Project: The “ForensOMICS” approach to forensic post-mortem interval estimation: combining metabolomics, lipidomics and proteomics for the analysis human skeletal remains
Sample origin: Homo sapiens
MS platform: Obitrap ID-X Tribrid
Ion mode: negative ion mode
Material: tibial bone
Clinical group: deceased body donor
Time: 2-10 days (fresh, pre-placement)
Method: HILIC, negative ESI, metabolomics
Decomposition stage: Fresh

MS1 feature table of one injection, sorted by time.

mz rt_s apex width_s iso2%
712.835 669 7.7e4 81 -
758.676 669 7.4e4 5 47
844.630 669 6.8e4 58 -
646.853 669 5.1e4 79 -
714.650 669 4.5e4 5 30
824.618 669 4.0e4 45 -
1002.651 669 3.1e4 6 -
839.615 669 2.9e4 5 -
1191.921 669 2.8e4 39 -
798.716 669 5.0e4 5 -
836.722 669 4.9e4 6 -
788.687 669 3.3e4 5 -
857.556 669 3.0e4 24 -
846.751 670 1.3e5 6 19
987.692 670 4.3e4 18 -
916.669 670 3.7e4 37 -
751.407 670 3.1e4 48 -
1013.800 670 2.9e4 9 -
875.610 670 8.0e4 41 -
992.636 670 3.8e4 37 -
856.559 670 3.2e4 33 -
766.690 670 3.1e4 6 -
562.820 672 5.4e4 53 -
441.279 672 3.8e4 55 -
760.764 672 2.9e4 33 -
508.347 672 8.9e4 54 -
902.574 672 3.4e4 50 -
736.679 672 3.2e4 8 -
628.871 672 2.8e4 57 -
376.902 673 3.7e4 74 -
1091.843 673 3.2e4 15 74
530.865 673 3.1e4 64 -
644.848 673 1.2e5 86 -
588.895 673 8.5e4 82 -
630.807 673 4.2e4 68 -
937.699 673 3.2e4 19 -
799.591 674 5.8e4 35 -
904.601 674 3.7e4 16 -
990.794 674 3.3e4 30 -
828.584 675 4.3e4 37 -
